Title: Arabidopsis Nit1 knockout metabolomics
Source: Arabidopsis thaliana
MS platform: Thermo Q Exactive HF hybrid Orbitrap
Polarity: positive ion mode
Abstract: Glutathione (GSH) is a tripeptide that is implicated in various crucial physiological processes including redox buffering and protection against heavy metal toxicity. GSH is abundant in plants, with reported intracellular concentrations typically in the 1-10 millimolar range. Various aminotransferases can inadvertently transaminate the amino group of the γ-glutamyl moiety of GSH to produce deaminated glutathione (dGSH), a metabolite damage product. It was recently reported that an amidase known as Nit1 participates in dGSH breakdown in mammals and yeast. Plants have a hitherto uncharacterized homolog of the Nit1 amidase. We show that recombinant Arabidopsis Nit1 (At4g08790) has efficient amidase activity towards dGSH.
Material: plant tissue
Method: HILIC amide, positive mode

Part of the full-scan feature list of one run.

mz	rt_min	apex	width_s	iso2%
315.1223	7.65	5.9e6	3	18
100.0758	7.65	5.6e6	2	-
243.0478	7.65	5.6e6	3	25
375.1531	7.65	4.9e6	3	-
213.0372	7.65	4.5e6	4	-
342.1763	7.65	2.5e6	6	-
145.0497	7.65	2.0e6	6	-
85.0285	7.65	1.8e6	5	-
128.0707	7.65	1.4e6	13	-
188.0555	7.65	1.3e6	3	-
69.0337	7.65	1.1e6	5	-
238.0923	7.65	1.0e6	3	-
190.0712	7.65	9.8e5	3	-
414.1045	7.65	6.9e6	3	-
445.0924	7.65	3.6e6	3	-
344.0837	7.65	3.0e6	5	-
105.0741	7.65	2.9e6	5	-
210.0375	7.65	2.6e6	3	-
240.0505	7.65	2.4e6	6	-
240.0844	7.65	2.4e6	3	-
275.0673	7.65	2.2e6	5	-
257.0634	7.65	2.2e6	4	-
693.0719	7.65	1.8e6	4	-
324.0940	7.65	1.4e6	4	-
289.0897	7.65	1.1e6	4	-
488.1415	7.65	1.0e6	3	-
316.0829	7.65	1.0e6	4	-
250.0148	7.66	7.2e6	3	-
316.1605	7.66	4.2e6	5	-
211.0691	7.66	2.6e6	4	-
347.0953	7.66	2.2e6	5	-
257.1167	7.66	1.6e6	4	-
225.0759	7.66	1.3e6	3	-
368.0778	7.66	1.2e6	2	-
346.0962	7.66	1.1e6	3	-
217.0507	7.66	1.0e6	5	-
299.1341	7.66	1.0e6	5	-
383.1164	7.67	4.6e6	4	-
244.0795	7.67	3.8e6	2	-
229.0321	7.67	3.0e6	2	-
80.2772	7.67	1.9e6	3	-
349.1110	7.67	1.9e6	6	-
101.0599	7.67	1.5e6	6	-
80.2787	7.67	1.1e6	3	-
259.1404	7.67	1.1e6	4	-
163.0603	7.67	1.0e6	6	-
390.1375	7.67	1.0e6	3	-
218.0459	7.67	9.8e5	3	-
219.0266	7.67	2.4e6	2	-
444.1150	7.67	1.9e6	3	-
66.1156	7.67	1.5e6	2	-
189.1235	7.67	1.0e6	5	-
263.0740	7.68	4.6e6	4	-
175.1405	7.68	3.7e6	2	-
154.1557	7.68	2.5e6	3	-
512.2066	7.68	1.6e6	4	-
68.1298	7.68	1.1e6	2	-
337.0898	7.69	7.2e6	4	6
124.0393	7.69	2.5e6	1	-
131.1292	7.69	1.6e6	8	-
225.0849	7.69	1.4e6	7	-
263.0564	7.69	1.1e6	6	-
160.0969	7.69	8.9e6	4	-
187.0368	7.69	4.0e6	2	-
112.9999	7.69	2.2e6	2	-
218.1025	7.69	1.9e6	6	-
209.0187	7.69	1.6e6	2	-
144.1020	7.69	1.1e6	2	-
491.1641	7.70	6.7e6	2	-
302.1350	7.70	4.1e6	3	-
507.1382	7.70	2.0e6	2	-
161.0381	7.70	1.9e6	2	-
129.0369	7.70	1.4e6	25	-
315.0987	7.70	1.3e6	2	-
531.1902	7.70	1.3e6	2	-
176.0919	7.70	1.1e6	4	-
191.1028	7.70	1.0e6	3	-
423.0726	7.71	6.7e6	2	9
300.1656	7.71	5.6e6	2	-
272.1342	7.71	5.3e6	2	-
255.1077	7.71	3.6e6	2	-
430.1745	7.71	2.8e6	2	-
143.0816	7.71	1.6e6	2	-
434.1120	7.71	1.4e6	2	-
285.0399	7.71	1.2e6	2	-
159.0766	7.71	1.1e6	4	-
228.1080	7.71	8.4e6	2	-
249.0373	7.71	8.0e6	3	6
175.1079	7.71	3.9e6	2	-
261.1159	7.71	3.8e6	2	-
217.0895	7.71	2.9e6	2	-
305.1421	7.71	2.4e6	2	-
352.2236	7.71	2.3e6	3	-
210.0975	7.71	1.8e6	3	-
193.0709	7.71	1.6e6	2	-
190.1075	7.71	1.4e6	9	-
255.1453	7.71	1.2e6	2	-
178.1075	7.71	1.1e6	3	-
97.0286	7.71	1.0e6	3	-
194.1025	7.72	3.2e6	6	-
219.1342	7.72	2.7e6	2	-
228.1709	7.72	2.6e6	2	-
268.1216	7.72	1.7e6	3	-
388.1818	7.72	1.2e6	2	-
325.1397	7.73	7.2e6	2	-
333.1159	7.73	4.7e6	3	-
213.1237	7.73	3.4e6	6	-
328.1605	7.73	3.2e6	4	-
349.0901	7.73	2.6e6	3	-
154.0976	7.73	2.3e6	3	-
240.2073	7.73	1.3e6	3	-
146.0812	7.73	5.3e6	3	-
206.1025	7.73	3.8e6	4	-
286.0325	7.73	1.7e6	2	-
270.0587	7.73	1.5e6	2	-
341.0848	7.73	1.1e6	2	-
178.0500	7.73	1.0e6	3	-
100.0758	7.74	7.4e6	10	-
158.0272	7.75	4.9e6	13	-
205.0822	7.75	2.7e6	2	-
141.0659	7.75	2.1e6	3	-
141.0005	7.75	2.0e6	51	-
227.0641	7.76	2.2e6	3	-
243.0380	7.76	1.7e6	3	-
188.0919	7.76	1.1e6	3	-
205.1185	7.76	7.5e6	2	-
98.0602	7.76	5.0e6	2	-
363.1667	7.76	4.0e6	2	-
190.1439	7.76	2.9e6	7	-
252.1080	7.76	1.8e6	5	-
164.0919	7.76	1.7e6	4	-
444.2232	7.76	1.4e6	2	-
337.1399	7.76	1.1e6	2	-
352.1476	7.77	5.3e6	2	9
240.1709	7.78	6.2e6	3	-
224.0767	7.78	5.3e6	3	-
310.0780	7.78	1.7e6	3	-
234.0433	7.78	1.7e6	2	-
279.0835	7.78	1.1e6	5	-
114.0551	7.79	2.4e6	2	-
554.1279	7.79	1.2e6	2	-
400.1468	7.79	1.1e6	3	-
162.1126	7.79	3.3e6	3	-
81.0448	7.79	1.6e6	3	-
365.0862	7.79	1.5e6	4	-
272.1245	7.79	1.5e6	3	-
118.0863	7.80	4.1e6	11	-
231.1706	7.80	4.1e6	3	-
176.0556	7.80	3.1e6	2	-
198.0376	7.80	2.6e6	2	-
214.0116	7.80	2.3e6	2	-
238.1287	7.80	1.2e6	5	-
296.0768	7.80	1.1e6	2	-
150.0762	7.81	4.3e6	4	-
335.1316	7.81	2.0e6	2	-
351.1056	7.81	1.5e6	2	-
287.0377	7.81	1.2e6	2	-
143.0817	7.81	1.1e6	3	-
191.1214	7.81	1.1e6	17	-
351.0691	7.81	1.1e6	9	-
220.1182	7.81	7.1e6	3	-
445.1570	7.81	6.7e6	3	-
147.0668	7.81	4.0e6	54	-
74.0965	7.81	3.9e6	4	-
187.1079	7.81	3.1e6	2	-
294.1010	7.81	2.7e6	3	-
148.0593	7.81	2.4e6	42	-
449.1061	7.82	3.0e6	2	-
433.1320	7.82	2.3e6	3	-
129.0659	7.82	1.8e6	3	-
207.0801	7.82	1.4e6	3	-
428.1767	7.83	5.3e6	3	7
295.1404	7.83	4.5e6	4	-
323.1639	7.83	1.7e6	3	-
67.5228	7.83	1.5e6	3	-
403.1981	7.83	1.2e6	2	-
137.0809	7.83	1.2e6	5	-
344.1920	7.83	1.0e6	4	-
149.0922	7.83	1.0e6	4	-
247.1291	7.83	9.8e5	3	-
352.2235	7.84	2.6e6	5	-
98.0602	7.84	1.5e6	11	-
243.1817	7.84	1.4e6	3	-
235.1114	7.84	1.4e6	3	-
561.2885	7.85	1.6e6	4	-
64.0190	7.85	1.3e6	2	-
516.2306	7.86	5.2e6	4	4
261.1084	7.86	5.2e6	4	-
148.0969	7.86	3.3e6	5	-
102.1278	7.86	1.0e6	48	-
100.0758	7.87	7.4e6	2	-
169.0973	7.87	3.6e6	7	-
86.0601	7.87	2.1e6	3	-
247.0927	7.87	2.0e6	2	-
538.2125	7.87	1.9e6	4	-
554.1867	7.87	1.7e6	4	-
175.1079	7.87	1.7e6	4	-
269.0747	7.87	1.2e6	2	-
232.1198	7.87	1.2e6	16	-
285.0487	7.87	1.2e6	2	-
64.0196	7.87	1.1e6	3	-
245.1499	7.88	1.6e6	3	-
464.2873	7.88	5.8e6	3	5
236.1131	7.88	5.0e6	4	-
249.0373	7.88	4.9e6	4	6
355.1139	7.88	2.8e6	3	-
118.0652	7.88	1.9e6	21	81
302.1714	7.88	1.7e6	3	-
277.0622	7.88	1.6e6	3	-
300.1082	7.88	1.5e6	3	-
129.0547	7.88	1.1e6	6	-
150.0762	7.89	4.5e6	3	-
482.2648	7.89	2.7e6	2	-
276.1743	7.89	2.1e6	3	-
138.0551	7.89	1.1e6	3	-
100.0758	7.90	7.1e6	2	-
116.0707	7.91	7.2e6	2	-
247.1291	7.91	4.7e6	2	-
362.0863	7.91	3.1e6	3	-
219.1342	7.91	3.0e6	5	-
193.0709	7.91	3.0e6	6	-
200.1032	7.91	2.7e6	2	-
425.1770	7.91	2.0e6	3	-
260.1608	7.91	2.0e6	3	-
259.0217	7.91	1.8e6	4	-
241.0743	7.91	1.6e6	10	-
348.1405	7.91	1.5e6	3	-
243.0479	7.91	1.5e6	4	-
61.0400	7.91	1.5e6	5	-
228.1079	7.91	1.4e6	6	-
254.2229	7.91	1.3e6	2	-
112.0996	7.91	1.2e6	3	-
447.1578	7.91	1.2e6	4	-
460.1945	7.91	1.1e6	2	-
88.0758	7.91	8.8e6	4	-
204.0869	7.91	8.8e6	3	-
134.0813	7.91	7.4e6	4	-
261.1448	7.91	3.5e6	2	-
529.2221	7.91	3.0e6	3	-
305.0846	7.91	1.5e6	2	-
463.1330	7.91	1.1e6	2	-
248.1131	7.92	6.6e6	3	-
166.0534	7.92	2.2e6	2	-
230.1026	7.92	2.1e6	3	-
74.0965	7.93	3.6e6	6	-
180.0690	7.93	2.9e6	4	-
171.0765	7.94	4.4e6	15	-
115.0867	7.94	1.9e6	2	-
147.0223	7.94	1.8e6	4	-
234.1087	7.94	1.3e6	2	-
230.1865	7.94	1.2e6	6	-
308.1343	7.94	9.9e5	3	-
100.0758	7.94	7.1e6	5	-
293.1709	7.94	1.2e6	6	-
93.0739	7.95	3.3e6	1	-
235.1113	7.95	2.8e6	4	-
375.1150	7.95	2.7e6	3	-
197.1730	7.95	2.0e6	53	-
110.0271	7.95	1.1e6	3	-
269.1841	7.96	4.1e6	2	-
136.0927	7.96	4.0e6	3	-
605.2057	7.96	2.7e6	2	-
471.1170	7.96	2.6e6	3	-
227.1140	7.96	2.0e6	3	-
388.1816	7.96	1.2e6	4	-
258.1450	7.96	4.2e6	3	-
515.2603	7.96	2.8e6	3	-
233.1132	7.96	2.5e6	3	-
323.1242	7.96	1.8e6	2	-
212.1031	7.96	1.7e6	3	-
72.0445	7.96	1.2e6	3	-
254.0694	7.96	1.2e6	3	-
206.0848	7.97	3.4e6	2	-
300.1291	7.97	3.3e6	4	-
224.0953	7.97	1.1e6	3	-
86.0601	7.98	3.1e6	3	-
303.1378	7.98	1.9e6	3	-
91.0520	7.98	1.1e6	3	-
353.1346	7.98	1.0e6	2	-
265.0678	7.99	7.6e6	3	9
304.1771	7.99	2.4e6	3	-
173.0559	7.99	2.2e6	6	-
286.1764	7.99	1.5e6	5	-
366.1696	7.99	1.5e6	3	-
365.1821	7.99	1.2e6	3	-
218.1268	7.99	1.1e6	3	-
345.2136	7.99	1.1e6	2	-
436.1454	7.99	4.1e6	2	-
332.1453	7.99	3.7e6	3	-
337.1397	7.99	3.0e6	3	-
260.1607	7.99	2.1e6	3	-
252.1274	7.99	1.3e6	3	-
397.1537	8.00	2.9e6	2	-
198.0875	8.01	6.7e6	3	-
259.1404	8.01	2.5e6	4	-
419.1121	8.01	2.1e6	2	-
357.2134	8.01	1.8e6	3	-
258.0975	8.01	1.2e6	4	-
125.0234	8.01	1.1e6	3	-
262.1288	8.01	3.0e6	6	-
407.0775	8.01	1.5e6	3	-
187.1079	8.01	1.1e6	6	-
256.0818	8.02	7.9e6	3	-
391.1036	8.02	1.4e6	3	-
222.0974	8.02	9.8e5	8	-
88.0758	8.03	7.9e6	7	-
147.0765	8.03	3.6e6	8	-
74.0965	8.03	3.3e6	9	-
541.1825	8.03	2.8e6	2	15
203.1028	8.03	2.6e6	4	-
294.1185	8.03	1.6e6	3	-
319.1002	8.03	1.3e6	4	-
275.1240	8.04	8.5e6	3	-
295.1294	8.04	2.0e6	3	-
269.1611	8.04	1.6e6	3	-
242.0661	8.04	1.2e6	5	-
335.0951	8.04	1.1e6	6	-
319.1139	8.05	1.6e6	3	-
357.0695	8.05	1.4e6	2	-
341.0959	8.05	1.3e6	3	-
231.0980	8.05	1.0e6	7	-
302.1449	8.06	8.4e6	3	4
205.1185	8.06	8.2e6	3	-
323.0743	8.06	7.9e6	3	7
374.1661	8.06	6.5e6	3	-
285.1185	8.06	2.5e6	3	-
149.1003	8.06	2.2e6	3	-
184.1811	8.06	2.1e6	3	-
102.0915	8.06	1.3e6	3	-
381.0620	8.06	1.3e6	3	-
372.0840	8.06	1.3e6	2	-
365.0879	8.06	1.2e6	3	-
122.0813	8.06	1.1e6	3	-
388.0576	8.06	1.1e6	2	-
377.1848	8.06	1.1e6	3	-
87.0442	8.06	1.1e6	4	-
350.1018	8.06	9.9e5	2	-
305.1458	8.06	6.3e6	3	-
349.1148	8.06	3.2e6	3	-
123.0653	8.06	2.5e6	4	-
215.1141	8.06	2.3e6	3	-
279.1190	8.06	2.2e6	4	10
294.1549	8.06	1.5e6	3	-
330.1762	8.06	1.5e6	4	-
114.0551	8.06	1.4e6	8	-
356.0772	8.07	8.7e6	3	13
212.0226	8.07	3.4e6	3	-
263.1241	8.07	1.6e6	5	-
129.0659	8.07	1.6e6	1	-
112.9999	8.08	2.0e6	2	-
330.1398	8.08	1.5e6	4	-
225.0429	8.08	1.3e6	4	-
233.0923	8.08	7.8e6	3	-
100.0758	8.08	7.2e6	3	-
192.0690	8.08	4.0e6	3	-
395.1930	8.08	3.9e6	2	-
248.1131	8.08	3.7e6	3	-
258.1186	8.08	3.1e6	3	-
263.0741	8.08	2.2e6	3	-
303.1378	8.08	1.9e6	4	9
192.0868	8.08	1.9e6	4	-
174.0763	8.08	1.8e6	3	-
223.0815	8.08	1.2e6	3	-
280.0853	8.09	5.6e6	3	-
230.1138	8.09	1.1e6	3	-
325.1430	8.09	1.0e6	2	-
228.1709	8.10	3.0e6	3	-
408.1435	8.10	1.8e6	2	-
209.0845	8.10	1.5e6	3	-
112.0757	8.10	1.4e6	1	-
240.2073	8.10	1.2e6	3	-
429.1330	8.11	4.5e6	3	-
74.0601	8.11	4.5e6	1	-
70.0652	8.11	4.0e6	1	-
83.0604	8.11	3.2e6	2	-
249.1083	8.11	2.6e6	9	-
134.0973	8.11	1.9e6	2	-
254.0873	8.11	1.8e6	7	-
454.1857	8.11	1.3e6	2	-
303.1666	8.12	6.4e6	3	-
287.0699	8.12	6.0e6	3	-
189.1234	8.12	5.5e6	3	-
116.0707	8.12	5.4e6	7	-
197.0898	8.12	4.1e6	4	-
230.1978	8.12	2.8e6	3	-
404.1766	8.12	2.1e6	3	-
158.0813	8.12	1.6e6	4	-
545.2382	8.12	1.3e6	2	-
414.1611	8.12	1.1e6	4	-
112.0870	8.13	3.1e6	5	-
200.1759	8.13	1.6e6	3	-
312.1477	8.13	9.8e5	6	-
176.1050	8.14	4.5e6	3	-
70.0652	8.14	8.3e6	3	-
129.1022	8.14	4.5e6	5	-
213.0638	8.14	3.8e6	4	-
217.1185	8.14	2.9e6	3	-
222.0797	8.14	1.4e6	4	-
416.1768	8.14	1.2e6	2	-
265.1220	8.14	1.1e6	4	-
